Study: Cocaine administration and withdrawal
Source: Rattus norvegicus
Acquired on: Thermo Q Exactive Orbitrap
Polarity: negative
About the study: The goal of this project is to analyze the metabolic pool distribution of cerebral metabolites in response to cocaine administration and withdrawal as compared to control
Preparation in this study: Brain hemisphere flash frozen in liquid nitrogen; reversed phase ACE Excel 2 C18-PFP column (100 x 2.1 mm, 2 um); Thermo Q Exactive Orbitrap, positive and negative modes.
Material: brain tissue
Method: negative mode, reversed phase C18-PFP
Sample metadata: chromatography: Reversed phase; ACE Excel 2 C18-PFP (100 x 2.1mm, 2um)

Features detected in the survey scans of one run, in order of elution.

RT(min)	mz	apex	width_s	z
5.02	384.3	5.6e3	3	-
5.02	527.2	5.3e3	7	-
5.02	447.2	2.9e4	2	1
5.02	211.2	2.2e4	2	-
5.02	215.2	1.9e4	2	-
5.02	531.1	8.3e3	3	-
5.02	532.3	8.1e3	3	-
5.02	629.4	6.1e3	7	-
5.02	286.3	5.8e3	6	-
5.02	367.3	5.0e3	7	-
5.02	783.0	5.0e3	6	-
5.02	982.3	5.0e3	6	-
5.03	299.1	2.3e4	2	1
5.03	195.0	2.1e4	2	-
5.03	949.3	1.2e4	3	-
5.03	228.4	1.0e4	4	-
5.03	342.3	9.4e3	4	-
5.03	127.1	8.4e3	2	-
5.03	298.5	8.0e3	4	-
5.03	219.2	6.8e3	8	-
5.03	997.7	6.3e3	1	-
5.03	532.8	5.8e3	4	-
5.03	989.3	5.0e3	6	-
5.04	227.1	2.9e4	2	-
5.04	235.2	2.5e4	3	-
5.04	449.2	2.4e4	2	-
5.04	341.3	1.6e4	2	-
5.04	905.0	1.3e4	4	-
5.04	250.7	1.3e4	4	-
5.04	512.5	7.9e3	7	-
5.04	810.3	7.5e3	4	-
5.04	632.9	6.2e3	12	-
5.04	888.5	6.1e3	5	-
5.04	554.7	5.2e3	5	-
5.04	844.1	4.9e3	7	-
5.05	607.6	2.8e4	2	-
5.05	335.2	1.5e4	10	-
5.05	289.1	9.5e3	3	-
5.05	899.8	9.1e3	3	1
5.05	417.2	8.6e3	4	-
5.05	511.3	8.2e3	3	-
5.05	637.5	6.3e3	3	-
5.05	487.3	5.5e3	11	-
5.05	666.6	5.3e3	4	-
5.05	392.9	1.2e4	4	-
5.05	498.9	9.4e3	3	-
5.05	330.4	6.5e3	5	-
5.05	600.6	5.3e3	3	-
5.05	523.2	5.0e3	3	-
5.05	398.4	4.9e3	2	-
5.06	230.3	1.8e4	1	1
5.06	206.3	1.0e4	3	-
5.06	358.2	1.0e4	2	-
5.06	349.3	6.7e3	10	-
5.06	274.0	6.1e3	4	-
5.06	858.5	5.5e3	7	-
5.07	443.0	1.3e4	3	-
5.07	418.3	9.5e3	6	-
5.07	960.5	7.2e3	4	-
5.07	354.1	7.1e3	2	-
5.07	988.2	6.9e3	3	-
5.07	564.7	6.5e3	4	-
5.07	925.1	6.4e3	7	-
5.07	149.1	5.8e3	3	-
5.07	648.6	5.4e3	5	-
5.07	572.8	5.2e3	8	-
5.07	605.3	5.2e3	5	-
5.07	999.0	5.0e3	3	-
5.07	855.3	5.0e3	7	-
5.07	472.7	4.9e3	2	-
5.07	185.1	3.5e4	4	1
5.07	360.9	2.0e4	6	-
5.07	291.2	1.3e4	3	-
5.07	205.1	8.6e3	2	-
5.07	716.3	7.6e3	6	-
5.07	413.2	7.2e3	4	-
5.07	727.8	6.3e3	6	-
5.07	680.3	6.1e3	3	-
5.07	826.4	6.0e3	7	-
5.08	385.3	1.2e4	2	-
5.08	462.7	1.2e4	3	-
5.08	361.3	1.2e4	2	-
5.08	357.1	9.1e3	5	-
5.08	406.5	8.8e3	3	-
5.08	386.3	6.3e3	10	-
5.08	435.3	5.6e3	9	-
5.08	913.0	5.2e3	5	-
5.09	517.3	2.0e4	2	1
5.09	479.3	1.6e4	2	1
5.09	956.5	7.9e3	4	-
5.09	963.0	7.5e3	6	-
5.09	955.4	6.5e3	4	-
5.09	655.4	6.1e3	7	-
5.09	906.7	6.0e3	6	-
5.09	428.3	6.0e3	2	-
5.09	754.4	6.0e3	5	-
5.09	524.5	5.4e3	4	-
5.09	773.1	5.4e3	5	1
5.09	865.1	5.0e3	3	-
5.10	209.2	2.3e4	2	-
5.10	167.0	1.1e4	13	-
5.10	266.3	8.3e3	6	-
5.10	856.6	6.9e3	3	-
5.10	836.1	6.7e3	5	-
5.10	909.5	5.6e3	7	-
5.10	849.6	5.6e3	4	-
5.10	649.7	5.5e3	4	-
5.10	286.6	5.1e3	5	-
5.10	892.0	5.0e3	2	-
5.10	265.3	2.3e4	2	-
5.10	382.5	1.7e4	3	-
5.10	263.2	1.4e4	3	-
5.10	430.3	1.1e4	4	-
5.10	412.4	1.0e4	3	-
5.10	883.9	6.1e3	5	-
5.10	969.2	6.1e3	4	-
5.10	943.1	5.5e3	7	-
5.10	609.3	5.2e3	12	-
5.10	932.6	5.1e3	11	-
5.11	315.3	2.6e4	2	-
5.11	325.3	1.3e4	4	-
5.11	611.4	7.5e3	4	-
5.11	376.9	6.3e3	6	-
5.11	390.5	5.9e3	5	-
5.11	442.9	5.7e3	3	-
5.12	301.1	2.8e4	3	1
5.12	463.2	2.0e4	2	1
5.12	900.5	1.3e4	3	-
5.12	894.9	7.7e3	4	-
5.12	978.9	7.4e3	3	-
5.12	367.3	6.9e3	4	-
5.12	966.2	6.7e3	2	-
5.12	525.2	5.7e3	7	-
5.12	470.3	5.4e3	5	-
5.12	833.1	5.0e3	11	-
5.12	679.4	2.6e4	2	1
5.12	329.3	1.7e4	2	-
5.12	233.2	1.3e4	2	-
5.12	703.1	1.3e4	3	1
5.12	288.1	1.2e4	2	-
5.12	432.3	9.1e3	3	-
5.12	421.2	8.2e3	7	-
5.12	718.8	6.7e3	5	-
5.12	500.4	6.6e3	10	-
5.12	691.9	6.1e3	4	-
5.12	850.4	5.9e3	3	-
5.12	394.5	5.6e3	4	-
5.12	289.2	5.6e3	3	-
5.12	670.3	5.4e3	3	-
5.12	472.4	5.2e3	3	-
5.12	613.4	5.2e3	5	-
5.12	807.8	4.9e3	3	-
5.13	337.2	3.2e4	2	-
5.13	498.4	2.4e4	2	-
5.13	229.0	2.2e4	5	-
5.13	251.0	1.5e4	5	-
5.13	998.3	7.5e3	3	-
5.13	492.4	7.5e3	2	-
5.13	793.5	7.1e3	2	-
5.13	911.2	6.8e3	3	-
5.13	846.0	6.7e3	2	-
5.13	952.3	6.7e3	3	-
5.13	435.0	6.6e3	3	-
5.13	982.8	6.6e3	3	-
5.13	917.3	6.2e3	5	-
5.13	723.0	5.5e3	2	-
5.14	290.2	2.9e4	2	-
5.14	740.4	2.4e4	2	-
5.14	701.3	1.3e4	2	1
5.14	975.4	1.1e4	3	-
5.14	741.7	9.2e3	3	-
5.14	952.7	7.3e3	4	-
5.14	923.2	6.6e3	3	-
5.14	513.1	5.6e3	4	-
5.14	471.3	5.6e3	5	-
5.15	235.2	1.6e4	2	-
5.15	305.3	1.2e4	2	-
5.15	740.0	1.1e4	3	-
5.15	514.1	1.0e4	2	-
5.15	408.4	8.8e3	2	-
5.15	973.3	7.6e3	3	1
5.15	348.4	6.4e3	1	-
5.15	535.5	5.8e3	5	-
5.15	319.3	3.4e4	5	-
5.15	402.2	3.0e4	2	-
5.15	886.4	1.9e4	2	-
5.15	304.3	1.5e4	2	-
5.15	931.1	9.5e3	3	-
5.15	762.5	8.8e3	2	-
5.15	964.0	7.5e3	3	-
5.15	900.0	6.4e3	4	-
5.15	362.4	6.4e3	11	-
5.15	501.3	6.0e3	7	-
5.15	787.3	5.7e3	3	-
5.15	456.2	5.0e3	7	-
5.16	475.2	2.0e4	2	1
5.16	495.3	1.9e4	3	-
5.16	860.3	1.8e4	5	-
5.16	939.3	1.5e4	2	-
5.16	821.9	1.4e4	1	-
5.16	506.4	9.1e3	2	-
5.16	897.5	7.8e3	4	-
5.16	422.5	7.7e3	3	-
5.16	580.2	7.3e3	3	-
5.16	953.2	7.3e3	5	-
5.16	851.5	7.2e3	2	-
5.16	892.4	6.1e3	7	-
5.16	612.4	6.0e3	6	-
5.16	378.2	5.2e3	4	-
5.16	569.3	5.1e3	4	-
5.16	838.7	5.0e3	7	-
5.17	203.2	2.0e4	2	-
5.17	320.2	1.7e4	2	-
5.17	294.1	1.5e4	3	-
5.17	924.8	1.4e4	3	-
5.17	879.7	1.3e4	3	-
5.17	865.5	1.1e4	2	-
5.17	474.6	8.9e3	2	-
5.17	519.5	8.7e3	2	-
5.17	469.2	8.1e3	2	-
5.17	715.9	7.8e3	2	-
5.17	673.7	7.7e3	6	-
5.17	624.2	7.4e3	6	-
5.17	139.0	6.0e3	2	-
5.17	792.5	5.9e3	3	-
5.17	884.8	5.5e3	4	-
5.17	866.9	5.2e3	5	-
5.17	566.8	5.0e3	3	-
5.17	342.4	5.0e3	2	-
5.17	727.0	1.8e4	3	-
5.17	493.3	1.6e4	4	-
5.17	381.3	1.6e4	4	-
5.17	932.3	1.4e4	3	-
5.17	245.1	1.3e4	2	-
5.17	767.1	1.3e4	3	-
5.17	788.3	1.1e4	2	1
5.17	489.4	1.0e4	2	-
5.17	676.1	9.2e3	3	-
5.17	958.7	8.8e3	2	-
5.17	404.3	8.4e3	4	-
5.17	473.3	7.6e3	4	-
5.17	772.1	6.6e3	4	-
5.17	918.0	6.1e3	5	-
5.17	626.7	5.8e3	4	-
5.17	426.3	5.2e3	4	-
5.18	705.2	2.5e4	2	1
5.18	263.2	2.1e4	2	-
5.18	385.1	1.7e4	2	-
5.18	748.8	1.5e4	4	-
5.18	847.6	1.4e4	3	-
5.18	868.4	1.2e4	2	-
5.18	390.3	1.0e4	1	-
5.18	289.2	9.7e3	2	-
5.18	665.9	7.0e3	4	-
5.18	559.0	6.4e3	4	-
5.18	530.1	6.1e3	3	-
5.18	995.6	5.8e3	6	-
5.18	785.6	5.5e3	4	-
5.18	417.2	1.8e4	2	-
5.18	184.1	1.7e4	4	-
5.18	968.5	1.2e4	2	-
5.18	393.3	6.9e3	8	-
5.18	631.3	6.7e3	2	-
5.18	672.6	6.2e3	11	-
5.18	871.8	6.0e3	6	-
5.18	183.1	5.9e3	3	-
5.18	483.5	5.0e3	4	-
5.18	764.8	4.9e3	3	-
5.19	285.3	2.4e4	2	-
5.19	370.3	2.2e4	2	-
5.19	428.0	1.9e4	3	-
5.19	291.3	1.6e4	3	-
5.19	439.3	8.1e3	3	-
5.19	870.1	8.0e3	4	-
5.19	893.2	5.6e3	3	-
5.19	759.2	5.1e3	4	-
5.20	343.2	1.5e4	4	-
5.20	917.0	1.2e4	4	-
5.20	444.5	1.0e4	1	-
5.20	933.1	1.0e4	3	-
5.20	396.3	8.4e3	2	-
5.20	879.0	5.2e3	5	-
5.21	277.2	2.8e4	2	-
5.21	387.2	2.2e4	2	1
5.21	862.4	1.6e4	3	-
5.21	115.0	1.5e4	144	-
5.21	541.4	1.4e4	2	-
5.21	956.2	1.2e4	3	-
5.21	410.4	1.2e4	3	-
5.21	416.3	1.0e4	6	-
5.21	951.4	1.0e4	5	-
5.21	810.0	1.0e4	4	-
5.21	93.0	9.1e3	3	-
5.21	945.0	7.5e3	2	-
5.21	869.2	6.8e3	3	-
5.21	985.1	6.4e3	4	1
5.21	670.6	6.0e3	5	-
5.21	954.9	5.6e3	5	-
5.21	928.1	5.2e3	5	-
5.21	837.4	5.2e3	5	-
5.21	461.3	2.1e4	2	-
5.21	243.3	1.6e4	2	-
5.21	978.6	1.3e4	7	-
5.21	486.8	1.3e4	2	-
5.21	539.4	9.8e3	4	-
5.21	452.3	8.0e3	3	-
5.21	151.1	7.1e3	6	-
5.21	977.3	6.6e3	6	-
5.21	454.4	6.0e3	3	-
5.22	403.3	2.5e4	2	-
5.22	371.2	1.7e4	5	-
5.22	262.2	1.6e4	4	-
5.22	409.2	1.2e4	3	-
5.22	349.1	1.1e4	4	-
5.22	979.9	9.7e3	8	-
5.22	344.5	9.4e3	2	-
5.22	823.6	9.3e3	6	-
5.22	405.4	8.7e3	7	-
5.22	509.2	8.6e3	5	-
5.22	748.3	7.1e3	3	1
5.22	712.6	7.0e3	3	-
5.22	628.7	6.9e3	2	-
5.22	769.1	6.8e3	3	-
5.22	651.1	6.6e3	4	-
5.22	937.5	6.6e3	4	-
5.22	997.4	6.6e3	4	-
5.22	627.5	6.4e3	3	-
5.22	965.5	5.5e3	3	-
5.22	880.1	5.4e3	5	-
5.22	808.9	5.3e3	3	-
5.22	587.1	5.2e3	3	-
5.23	381.0	2.9e4	2	-
5.23	327.2	1.7e4	2	-
5.23	307.2	1.6e4	3	-
5.23	450.3	1.5e4	3	-
5.23	896.9	1.2e4	5	-
5.23	413.2	1.1e4	2	-
5.23	477.4	9.4e3	4	-
5.23	800.0	9.1e3	5	-
5.23	337.8	7.6e3	3	-
5.23	973.8	7.6e3	3	-
5.23	599.2	7.2e3	2	-
5.23	437.1	6.2e3	8	-
5.23	805.4	5.9e3	5	-
5.23	663.4	3.2e4	2	-
5.23	435.3	2.5e4	2	-
5.23	846.7	2.5e4	6	-
5.23	415.1	1.7e4	8	-
5.23	959.0	1.5e4	7	-
5.23	828.2	1.4e4	4	-
5.23	414.4	1.1e4	4	-
5.23	440.5	1.1e4	5	-
5.23	703.6	1.0e4	4	-
5.23	606.8	9.6e3	4	-
5.23	688.7	9.2e3	6	-
5.23	913.3	8.9e3	4	-
5.23	993.2	8.8e3	5	-
5.23	582.2	8.7e3	3	-
5.23	533.3	7.9e3	5	-
5.23	544.4	7.5e3	2	-
5.23	750.6	7.2e3	3	-
5.23	555.5	7.1e3	4	-
5.23	350.4	6.3e3	8	-
5.23	797.6	6.2e3	3	-
5.23	781.4	6.0e3	2	-
5.23	608.5	5.7e3	4	-
5.24	339.3	3.4e4	10	1
5.24	894.9	3.2e4	5	-
5.24	425.3	2.3e4	4	-
5.24	851.4	2.0e4	2	-
5.24	811.7	2.0e4	4	-
5.24	375.2	1.7e4	2	-
5.24	451.3	1.6e4	3	-
5.24	580.8	1.5e4	2	-
5.24	833.7	1.5e4	6	-
5.24	932.3	1.5e4	3	-
5.24	479.4	1.5e4	3	-
5.24	303.3	1.4e4	2	-
5.24	979.4	1.4e4	6	1
5.24	963.5	1.3e4	2	-
5.24	677.1	1.2e4	4	-
5.24	358.2	1.2e4	4	-
5.24	938.6	1.1e4	3	-
5.24	824.8	1.1e4	3	-
5.24	961.4	1.0e4	5	-
5.24	635.5	1.0e4	4	-
5.24	489.9	1.0e4	4	-
5.24	946.1	9.5e3	8	-
5.24	623.3	9.2e3	2	-
5.24	457.3	8.5e3	2	-
5.24	799.0	6.6e3	2	-
5.24	181.1	6.4e3	8	-
5.24	149.1	6.0e3	2	-
5.25	438.5	2.9e4	4	-
5.25	886.2	2.3e4	6	-
5.25	329.3	2.2e4	3	-
5.25	726.6	1.8e4	5	1
5.25	557.1	1.3e4	1	-
5.25	843.3	1.1e4	1	-
5.25	694.1	1.1e4	2	-
